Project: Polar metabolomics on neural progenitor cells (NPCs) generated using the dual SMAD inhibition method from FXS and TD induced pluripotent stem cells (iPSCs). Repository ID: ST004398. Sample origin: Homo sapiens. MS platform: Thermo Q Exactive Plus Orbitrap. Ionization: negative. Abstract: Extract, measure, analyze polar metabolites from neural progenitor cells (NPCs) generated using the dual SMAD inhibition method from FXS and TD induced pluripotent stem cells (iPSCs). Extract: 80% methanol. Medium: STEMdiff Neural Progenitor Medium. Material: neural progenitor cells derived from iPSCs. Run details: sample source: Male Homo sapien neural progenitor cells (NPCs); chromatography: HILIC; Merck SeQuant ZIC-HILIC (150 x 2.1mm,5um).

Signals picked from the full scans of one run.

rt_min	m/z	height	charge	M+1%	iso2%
10.69	146.071	1.4e6	-	-	-
10.69	190.073	1.4e6	-	-	-
10.69	119.024	1.4e6	-	-	-
10.77	611.145	2.6e7	1	26	10
10.77	633.127	1.7e6	-	-	-
10.79	305.069	3.8e6	2	25	-
10.83	247.057	4.1e6	1	9	-
10.86	96.959	1.2e7	-	-	-
10.90	96.959	2.3e7	-	-	-
10.93	194.927	4.4e6	-	-	-
10.95	82.040	2.3e6	-	-	-
10.98	132.055	6.6e6	-	-	-
10.98	482.961	5.8e6	1	10	4
10.98	91.029	4.8e6	-	-	-
11.00	294.993	1.6e6	-	-	-
11.02	111.007	6.3e6	1	6	-
11.02	173.008	4.4e6	1	6	-
11.05	191.019	7.0e7	1	7	-
11.05	129.018	2.4e6	1	6	-
11.12	338.989	9.8e6	-	-	-
11.14	132.055	7.5e6	-	-	-
11.17	98.023	1.7e6	-	-	-
11.26	123.044	2.3e6	-	-	-
11.29	122.035	3.9e6	-	-	-
11.34	106.040	3.1e7	-	-	-
11.38	304.079	1.4e6	-	-	-
11.46	106.040	4.6e7	-	-	-
11.46	107.035	2.0e7	-	-	-
11.46	109.039	1.5e7	-	-	-
11.46	83.024	1.2e7	-	-	-
11.46	132.055	1.0e7	-	-	-
11.46	91.029	7.3e6	-	-	-
11.46	122.035	6.0e6	1	5	-
11.46	136.050	5.3e6	-	-	-
11.46	92.024	4.7e6	-	-	-
11.46	82.028	4.7e6	1	4	-
11.46	121.051	4.0e6	1	5	-
11.46	105.044	3.4e6	-	-	-
11.46	81.044	3.3e6	-	-	-
11.46	130.040	3.2e6	-	-	-
11.46	108.019	3.0e6	-	-	-
11.46	110.035	2.8e6	-	-	-
11.46	93.008	2.6e6	-	-	-
11.46	186.078	2.5e6	-	-	-
11.46	95.024	2.4e6	-	-	-
11.46	125.034	2.3e6	-	-	-
11.46	98.023	2.3e6	-	-	-
11.46	187.062	2.0e6	-	-	-
11.46	137.034	1.9e6	-	-	-
11.46	160.051	1.7e6	-	-	-
11.46	111.019	1.7e6	-	-	-
11.46	202.073	1.7e6	-	-	-
11.46	172.062	1.7e6	-	-	-
11.46	144.056	1.7e6	-	-	-
11.46	164.045	1.6e6	-	-	-
11.46	173.046	1.6e6	-	-	-
11.46	119.024	1.6e6	-	-	-
11.46	138.030	1.4e6	-	-	-
11.46	123.019	1.4e6	-	-	-
11.46	216.088	1.4e6	-	-	-
11.60	422.088	1.8e6	1	16	4
11.69	91.029	4.8e6	-	-	-
11.79	123.044	2.3e6	-	-	-
11.84	106.040	3.9e7	-	-	-
11.84	107.035	1.7e7	-	-	-
11.84	91.029	6.4e6	1	7	3
11.84	131.035	5.0e6	-	-	-
11.84	98.023	2.1e6	-	-	-
11.86	132.055	8.8e6	-	-	-
11.86	90.008	1.9e6	-	-	-
11.98	106.040	2.4e7	-	-	-
11.98	122.035	3.5e6	-	-	-
12.15	123.044	2.4e6	-	-	-
12.20	106.040	2.7e7	-	-	-
12.20	91.029	4.3e6	-	-	-
12.39	106.040	1.6e7	-	-	-
12.39	94.979	5.9e6	-	-	-
12.41	136.050	1.7e6	-	-	-
12.53	123.044	2.4e6	-	-	-
12.53	136.050	2.3e6	-	-	-
12.56	91.029	3.5e6	-	-	-
12.56	121.051	2.2e6	1	5	-
12.56	121.028	1.7e6	-	-	-
12.59	302.052	3.1e7	1	12	2
12.59	663.115	1.9e6	1	25	7
12.60	320.062	7.5e7	1	12	2
12.60	240.051	6.2e6	1	11	1
12.60	110.023	2.2e6	-	-	-
12.60	216.051	1.7e6	1	9	-
12.63	342.044	2.5e6	1	14	-
12.63	159.526	2.0e6	2	11	-
12.77	145.097	1.6e6	-	-	-
12.91	106.040	3.0e7	-	-	-
12.91	109.039	1.0e7	-	-	-
12.91	132.055	7.0e6	-	-	-
12.91	122.035	4.4e6	-	-	-
12.91	148.050	4.4e6	1	9	-
12.91	92.024	3.3e6	-	-	-
12.91	81.044	2.2e6	1	4	-
12.91	98.023	2.1e6	-	-	-
